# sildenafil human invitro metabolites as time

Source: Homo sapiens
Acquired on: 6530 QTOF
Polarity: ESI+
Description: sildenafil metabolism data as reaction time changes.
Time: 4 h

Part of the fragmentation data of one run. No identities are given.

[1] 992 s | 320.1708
strong (>30%): 100.0445 202.9066 159.8917 125.0568 107.0427 140.9578 144.0746
medium (5-30%): 103.0016 198.9188 108.0411 143.0288 172.9560 155.0442 123.0045 220.9139 107.0856 108.9262 202.9630 121.9186 156.9122 128.1109 122.0712

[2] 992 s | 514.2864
strong (>30%): 100.0446 173.0973 380.7618 149.0945 492.2618
medium (5-30%): 271.9268 172.0879 291.0830 499.2228 366.8312 459.1490 509.3443 299.0234 149.9396 149.1377 100.8822 350.8082 371.4396 437.2872 365.0988 372.2620 492.3384

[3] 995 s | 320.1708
strong (>30%): 100.0475
medium (5-30%): 136.9704 151.1106 107.0483 151.1444 129.8796 216.8831 202.9048 100.9743
weak (<5%): 219.0622 101.0801 187.1291 151.1766 119.9365 127.9996 248.8801 183.0331 103.9333 101.0242 186.0131

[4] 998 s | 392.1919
strong (>30%): 100.0465 232.0754
medium (5-30%): 186.9192 134.0711 101.0468 242.8641 202.8935 130.0595 220.9079 233.0366 312.3268 127.0736 132.0825 227.0347 320.8726 204.8729 120.0463 181.1048 210.9218 116.0625 320.9119
weak (<5%): 242.9355

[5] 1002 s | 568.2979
strong (>30%): 100.0464 171.0633 101.0492 166.0996 167.0722 471.1781 530.2797
medium (5-30%): 140.9112 478.7853 239.0367 455.7812 156.0389 312.7884 372.7651 514.1079 117.0514 364.8741 143.0679 179.0909 257.7560 446.8144 332.7835

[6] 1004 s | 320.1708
strong (>30%): 100.0492 100.9709 159.0610 116.9729 117.0649
medium (5-30%): 175.0605 140.9155 150.9500 121.0613 101.0439 274.1594 154.0920 138.9754 139.9630 100.0851 174.8786 220.9262 298.8459 206.1072 202.9073 130.8860 317.7506

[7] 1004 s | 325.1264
strong (>30%): 109.0429 202.9061 197.0451 174.1187 208.0527 191.0639
medium (5-30%): 107.0856 109.9657 304.8285 246.0683 140.9449 116.0514 151.9178 232.0593 237.0540 158.9696 105.0720 114.9753 109.8872 164.8751 247.0882 260.0844

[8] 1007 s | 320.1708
strong (>30%): 100.0488
medium (5-30%): 200.9980 202.9086 186.9137 134.8976 200.9086 167.0236 176.1102 128.9448 254.8058 204.0562 205.2477 206.2319 255.9473 240.9783
weak (<5%): 145.1222 139.9174 258.1945 273.0799 101.0427 126.0596 241.1313

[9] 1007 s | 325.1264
strong (>30%): 109.0434 247.0794 116.0505 202.9086 166.0579 175.0729 234.0652 222.0675
medium (5-30%): 165.8732 142.0873 146.9333 124.0440 214.0690 248.0807 110.0445 246.0733 227.0731 217.9086 167.0644 214.8603 244.0680 267.7071

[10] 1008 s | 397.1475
strong (>30%): 111.0414 128.9333 312.0547 127.0168 240.8248
medium (5-30%): 339.2187 180.8995 210.9234 120.0362 136.0485 232.8654 202.9006 262.8795 108.0403 199.0071 214.8671 128.9713 295.1301 286.7964 120.0848 254.1819 385.8025

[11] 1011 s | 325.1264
strong (>30%): 109.0449
medium (5-30%): 234.0708 227.0734 220.9130 190.0686 247.0751 262.1119 248.0707 184.9062 209.0549 123.0249 202.9079 221.0582 222.0586 178.8823 200.0576 113.0427 119.9079 243.0912 200.9191 246.0630 156.8921

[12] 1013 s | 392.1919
strong (>30%): 100.0503 101.0438 136.0651 111.0417 136.9341 203.0037
medium (5-30%): 258.8562 167.0226 184.9633 132.0002 150.8790 160.9325 288.8156 110.9756 217.9011 123.0494 363.0238 198.8924 211.0511 146.9844 269.8136 374.3690

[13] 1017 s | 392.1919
strong (>30%): 100.0473
medium (5-30%): 213.0875 184.8509 101.0445 204.0615 125.0851 136.0571 118.9196 261.1194 352.9447 305.7902 108.0367 213.8741 153.0716 159.1092 194.8528
weak (<5%): 234.9275 280.2657 100.0953 222.0723 100.1344 312.8946

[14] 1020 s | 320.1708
strong (>30%): 100.0477
medium (5-30%): 120.0788 184.8995 111.0367 143.0826 304.8402 202.9041 179.0235 109.0649 100.1210 212.8460 121.0571 198.9464 154.1012
weak (<5%): 140.9129 241.1249 231.8501 212.9390 108.9228 279.0858 230.9585 207.1383

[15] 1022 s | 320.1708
strong (>30%): 100.0494 202.9050 140.9519 152.0125 144.9148
medium (5-30%): 136.0563 125.0634 175.8837 176.8943 152.9567 134.9261 266.9609 188.9145 158.9064 234.9502 184.8991 184.9272 114.8803 184.0430 229.8853 174.1477 272.1772

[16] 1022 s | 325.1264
strong (>30%): 109.0472 247.0683 167.0606 243.1038 246.0631
medium (5-30%): 116.0470 202.9094 203.0677 227.0836 234.0701 110.0480 130.8860 235.0717 138.9563 155.8755 140.0465 233.0787 208.0577 117.0101 216.0739 165.8711 262.0929

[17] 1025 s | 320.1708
strong (>30%): 100.0458 202.9082
medium (5-30%): 242.8591 189.0702 168.0848 106.9412 167.9841 157.0214 140.9159 152.9045 281.0266 130.8788 106.0685 103.9479 215.8633 229.0082 215.1309 112.9833 133.1195 277.1641 276.9011 254.0663

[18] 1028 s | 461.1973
strong (>30%): 283.1197
medium (5-30%): 284.1231 299.1133 311.1506 312.1568 254.0794 255.1195 282.1135 285.1297 313.1609
weak (<5%): 166.0978 296.1273 300.1174 256.1096 269.1345 461.1942 331.0834 227.0921 253.0782 377.1313 225.0772 278.1160

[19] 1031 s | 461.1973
strong (>30%): 283.1189
medium (5-30%): 284.1220 312.1576 311.1497 299.1137 254.0819 255.1219 282.1082 285.1313 166.0989
weak (<5%): 313.1635 377.1297 300.1157 331.0857 296.1253 256.1097 297.1319 269.1323 240.0975 267.1129 461.2023 268.1197

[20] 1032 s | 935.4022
strong (>30%): 475.2119 461.1970
medium (5-30%): 476.2143 462.1978 477.2126
weak (<5%): 100.0984 463.1985 311.1523 478.2225 475.4794 283.1179

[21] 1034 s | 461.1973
strong (>30%): 283.1189
medium (5-30%): 284.1237 311.1512 312.1570 299.1139 255.1208 282.1114 254.0812 313.1634 166.0982
weak (<5%): 285.1316 256.1100 300.1160 377.1274 331.0868 269.1384 461.1977 296.1308 278.1161 226.0868 267.0957 253.0723

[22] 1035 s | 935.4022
strong (>30%): 475.2118 461.1971
medium (5-30%): 476.2163 462.1983 477.2115 463.1962
weak (<5%): 100.1007 311.1500 475.4775 478.2072 283.1182

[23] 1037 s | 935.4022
strong (>30%): 475.2121 461.1964
medium (5-30%): 476.2156 462.1980 477.2151
weak (<5%): 100.0983 463.1992 311.1499 478.2126 475.4750 377.1264 475.3944 461.4527

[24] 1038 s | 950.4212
strong (>30%): 476.2155 475.2124 477.2127
medium (5-30%): 478.2119 100.0991
weak (<5%): 476.4825 475.4805 479.2176 312.1551

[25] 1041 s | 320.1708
strong (>30%): 100.0461 202.9093 125.0597 101.0443 220.9119
medium (5-30%): 137.1004 174.8763 186.9127 161.0963 193.0452 188.8974 164.0057 213.2666 130.9454 126.0628 315.9994 175.0545 152.9750 193.0904 180.1953

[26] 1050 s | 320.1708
strong (>30%): 100.0473 124.0296 190.9907 255.1320 127.0388 202.9117 138.9622
medium (5-30%): 184.8952 300.8178 102.0272 124.0844 258.9962 124.1673 127.8491 213.8421 160.9876 201.1107

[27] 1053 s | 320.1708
strong (>30%): 100.0470
medium (5-30%): 202.9194 131.0818 144.9377 125.0517 160.9065 215.8612 111.0476 116.9434 175.1225 171.0775 212.8117 131.1193
weak (<5%): 189.1594 107.0864 122.9460 168.1342 269.8403

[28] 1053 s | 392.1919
strong (>30%): 100.0484 274.8363 215.8590 207.0565 136.0619 182.9366 145.1034 216.8953 277.1050 131.0516
medium (5-30%): 286.9180 190.8294 136.9411 232.8695 202.9295 258.1265 292.8465 322.7635 336.1710 100.0007 118.9240 272.9443

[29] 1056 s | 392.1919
strong (>30%): 100.0473 136.0618 173.0529 165.0461
medium (5-30%): 178.1013 223.0676 232.8709 247.8749 274.8868 319.9433 127.0400 256.9473 131.0481 299.1162 214.8753 137.1353 269.0931 143.9215 157.9131 227.7724 237.9933 235.0671

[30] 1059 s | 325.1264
strong (>30%): 220.8629 220.9221 221.0942
medium (5-30%): 116.9669 100.9727 160.0882 315.0090 144.9145 289.1007 202.9028 221.0407 162.1300 222.8668 210.9040 221.1727 308.3028 283.2669 301.0502 186.9825
weak (<5%): 185.9428 285.6855

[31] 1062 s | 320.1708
strong (>30%): 100.0478 202.9111 162.8345 125.0602
medium (5-30%): 150.1099 152.9042 136.0014 101.0460 143.0254 188.9214 126.9937 182.9079 120.9399 200.9128 246.8096 184.8944 220.9207 136.0293 112.8960 162.1740 190.8521
weak (<5%): 256.0289

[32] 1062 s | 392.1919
strong (>30%): 100.0451 202.9018 123.0377 135.0451 200.8902 177.0846 148.9413 274.8361
medium (5-30%): 136.9379 136.0604 106.0365 302.8306 297.0598 148.9681 188.0332 122.0840 304.8973 284.0306 287.9833 200.9464 367.3361 275.3217

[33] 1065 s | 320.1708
strong (>30%): 100.0465 143.0036 125.0599 160.0321
medium (5-30%): 202.9039 108.0888 188.9136 292.1459 129.8290 140.9792 143.0391 107.0030 290.9343 290.9709 100.9448 120.9460 109.9781 143.0664
weak (<5%): 131.8940 156.0010 164.1922 241.7348

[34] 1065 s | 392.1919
strong (>30%): 100.0474 243.0562 109.0481 269.0794
medium (5-30%): 151.9807 169.9226 112.9902 180.8715 130.0617 132.0467 182.0267 156.9078 159.0342 247.8841 260.8989 222.9112 269.1575 242.9462 159.0688 279.1353 224.1164 164.8609

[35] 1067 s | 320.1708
strong (>30%): 148.1044 100.0510
medium (5-30%): 101.0417 125.0619 101.0598 205.0380 139.8831 229.0563 202.9116 172.9266 150.9809 152.0632 113.9718 182.8997 120.0855 304.0504 256.8366 171.0229 208.9135
weak (<5%): 172.9687 151.0219 302.1521

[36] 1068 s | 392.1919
strong (>30%): 136.9249 136.0610 100.0448 261.0704 178.9426
medium (5-30%): 277.1956 294.8408 198.8775 118.9163 289.7731 175.1016 175.1241 269.8037 232.8625 291.8553 258.8674 220.9662 115.0083 192.8492 138.0947 336.0993 136.1217

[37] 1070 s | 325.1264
strong (>30%): 202.9010 191.0540 204.9248 180.8640 150.9518 184.9039
medium (5-30%): 108.9091 194.0927 150.8109 171.1130 220.9259 144.9635 290.1915 244.8715 180.9097 179.8450 190.1544 144.9167 145.9715 291.3543 193.0068 165.9217

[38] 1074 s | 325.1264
strong (>30%): 140.9491 131.9324 176.8887 216.0915 202.8975 232.8961 246.7618 152.9018 154.8967
medium (5-30%): 200.9322 124.9211 148.1807 124.9405 247.0160 153.1468 149.1854 309.0185 282.2993 283.0325 155.0727 316.3556

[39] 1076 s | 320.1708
strong (>30%): 100.0488 216.0304
medium (5-30%): 125.0598 182.9029 211.8647 123.0500 136.9667 101.0544 220.9209 188.1472 200.9377 276.8517 202.9117 158.9540 188.9094
weak (<5%): 150.9037 186.9125 136.9971 200.8551 148.8683 100.9945 123.1106

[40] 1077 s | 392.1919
strong (>30%): 100.0479
medium (5-30%): 160.9651 204.0848 241.9349 232.8669 215.9202 220.9281 190.7755 264.8585
weak (<5%): 125.0713 187.8903 101.0481 140.9139 266.1304 100.0959 293.7658 216.0541 218.0545 214.8613 169.0544 215.9721 361.2826

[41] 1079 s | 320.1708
strong (>30%): 100.0463 202.9097 125.0599
medium (5-30%): 279.1014 101.0497 180.9273 153.0528 176.8878 162.9693 214.8538 131.8729 202.9587 170.9324 109.1055 184.8934 140.9162
weak (<5%): 125.9609 239.8821 144.0620 196.0448 107.0820 307.8004

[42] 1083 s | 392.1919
strong (>30%): 100.0443
medium (5-30%): 108.0418 119.0317 167.0013 142.0753 194.8557 136.0579 206.8860 140.9483 115.0054 321.9721 324.3390 101.0489 216.9044 140.9036 202.9014 198.1321
weak (<5%): 253.1006 183.1107 183.8333 184.9075 274.8528

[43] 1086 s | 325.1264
strong (>30%): 186.0969 287.7870 114.0864 202.9069 155.8671 109.0461 212.8865
medium (5-30%): 241.1600 140.9644 135.0724 152.9025 130.9111 165.8763 210.8780 170.0831 235.1331 212.9212 104.0618 144.1028 213.9666 186.1977 167.9469

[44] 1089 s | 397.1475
strong (>30%): 254.1245 276.8310 136.0362 165.0714 101.0209 162.0731 253.9359 389.2003 170.0027 176.9927
medium (5-30%): 240.0904 131.0628 131.0114 284.1264 140.9607 101.0422 392.7202 254.2518 302.1123 278.9048 300.8053 187.0295

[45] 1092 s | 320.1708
strong (>30%): 100.0479
medium (5-30%): 158.1001 125.0586 124.0475 130.8922 202.9061 246.8936 148.9615 186.9173 256.8218 176.8869 132.9549 144.9023 112.9665 213.8457 100.1248 215.8696 134.0856 101.0516 100.9034
weak (<5%): 192.1132 126.0612

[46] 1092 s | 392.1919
strong (>30%): 100.0454 190.9458
medium (5-30%): 166.0650 137.0633 375.1807 151.0800 214.8560 172.9263 108.0344 136.0616 117.0266 277.8667 176.9944 185.0715 273.9662 154.8868 108.0563 216.0293 190.9859 294.8475
weak (<5%): 230.8761 101.1351

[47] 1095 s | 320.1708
strong (>30%): 100.0467 202.9070
medium (5-30%): 101.0484 200.1305 233.0781 146.8581 156.8791 113.0677 148.8971 100.1010 206.8173 108.0527 145.0041 163.1742 166.2120 108.1257
weak (<5%): 124.1413 180.2035 100.8633

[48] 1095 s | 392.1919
strong (>30%): 100.0518 119.0355 176.9845 150.9077 118.9184 200.8580 116.0125
medium (5-30%): 172.9262 224.9689 318.8343 175.0565 190.9295 220.0929 252.0764 187.0329 190.9572 149.0966 133.1011 273.8385 187.0736 327.7796 274.1452

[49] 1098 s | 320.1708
strong (>30%): 100.0462 200.9256 177.8881 125.0523
medium (5-30%): 132.9647 101.0502 215.9411 220.9142 202.9183 244.8808 116.0540 244.8424 100.1172 217.1638 130.8654 304.1461 277.9210 163.1523
weak (<5%): 109.9711 123.1424 196.9676 289.6972

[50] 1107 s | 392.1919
strong (>30%): 100.0498
medium (5-30%): 131.0873 157.0554 125.9056 376.2001 145.9375 293.1250 142.0808 220.9795 162.9103 136.0625 236.0632 128.9098
weak (<5%): 302.8036 189.0625 375.2023 218.8673 204.2402 233.0139 140.9186 107.9070 293.1895

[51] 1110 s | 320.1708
strong (>30%): 100.0459 101.0473
medium (5-30%): 276.8206 171.0831 214.8486 202.9018 132.9126 158.1245 118.9046 161.0614
weak (<5%): 130.8846 115.8868 136.9328 316.7274 287.9229 184.8827 186.2005 167.1876

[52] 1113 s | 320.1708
strong (>30%): 100.0516 158.9075 204.8878 165.9769 100.9237 202.9080 184.9028
medium (5-30%): 119.0791 133.1010 104.9955 128.9398 118.9279 274.8376 201.0458 204.1463 128.9650 143.0811 201.0775 189.1256 110.0794 186.0583 103.1395

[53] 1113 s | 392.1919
strong (>30%): 100.0479 191.0348 142.9981
medium (5-30%): 209.9340 128.9413 136.9314 114.9185 113.0414 136.0604 323.0024 283.7834 214.8623 335.0487 240.0311 343.1332 140.9980 167.1395
weak (<5%): 221.1065 195.0434 343.1752 114.9923 280.9161

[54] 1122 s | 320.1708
strong (>30%): 100.0489 197.0768
medium (5-30%): 222.0582 188.0816 100.9944 260.8593 131.0447 202.9007 158.9012 100.0941 116.9166 132.9474 160.9030 101.0602 270.8061 216.7898 197.1757 101.0885 171.8369 197.1299 108.9770 136.9324

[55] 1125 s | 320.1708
strong (>30%): 202.9114 100.0495 101.0449 218.0828
medium (5-30%): 119.0806 216.9242 221.1245 214.8622 146.9303 154.8941 249.0605 100.9506 293.0297 213.8880 198.9357 101.0937 134.9875 203.9268
weak (<5%): 179.8771 316.3659 155.1016 203.0878

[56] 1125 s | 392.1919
strong (>30%): 100.0473
medium (5-30%): 228.0767 108.0431 289.8958 119.0359 288.8036 129.0184 101.0588 161.0927 293.8484 214.0779 136.9287 319.9567 253.9698
weak (<5%): 147.0519 146.0830 118.9355 336.0961 104.1208 183.1398 369.7652 365.2869

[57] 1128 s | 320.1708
strong (>30%): 100.0471 140.9044 180.9378
medium (5-30%): 176.1055 100.9850 125.0559 141.0707 146.0933 184.8919 101.0587 130.9576 159.8654 276.8746 186.9174 145.0183 202.9057 132.0751 177.1101 214.0941 132.1034 101.0926 101.9456

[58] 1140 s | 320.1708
strong (>30%): 100.0470 101.0477 184.8880 105.9479 125.0612
medium (5-30%): 120.0857 202.9034 216.8134 218.0218 158.9137 215.8620 113.9804 140.9610 293.1678 184.9513 114.0048 175.8885 172.9255 141.0092 119.8455 159.9578 206.2495

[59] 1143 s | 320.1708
strong (>30%): 100.0490 200.9243
medium (5-30%): 202.9123 184.8964 125.0543 118.9154 268.9456 229.0625 182.9045 177.0152 156.8681 152.1862 113.8991 100.1013
weak (<5%): 177.0538 113.9324 156.0580 257.0099 121.1180 224.0296 171.9862 253.0517

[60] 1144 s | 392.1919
strong (>30%): 100.0466 115.0056 160.1090
medium (5-30%): 136.9278 308.7921 232.8693 175.0712 136.0606 143.0797 191.0840 328.8831 171.0900 124.9007 100.1166 282.9522 158.8983 174.0782 188.8783 311.9522
weak (<5%): 175.1152 368.8074 318.8392

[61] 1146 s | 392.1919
strong (>30%): 100.0482 136.0633 164.0013 128.9395
medium (5-30%): 124.0707 213.8253 186.9097 107.0491 131.0729 220.9638 230.9003 249.8723 159.0684 288.8116 123.0771 294.8428 161.0961 167.1026 190.9290 202.9026 104.1055 269.8116

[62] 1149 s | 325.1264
strong (>30%): 177.0690 220.9198 202.9061 128.8716 112.9892
medium (5-30%): 100.9860 140.9470 164.8743 145.1350 202.9920 191.1470 127.8687 177.9208 177.9044 122.9271 264.0437 129.8633 136.0755 132.1307 240.1972 137.0919 158.1244

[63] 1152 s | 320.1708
strong (>30%): 100.0462 140.9660
medium (5-30%): 143.9242 116.9298 114.1239 125.0568 202.9010 172.9552 121.0290 204.8949 194.0759 190.9863 194.8754 101.0516 105.0011 194.9924 216.8391 102.9384 290.9148 145.9296 215.0509 129.9506
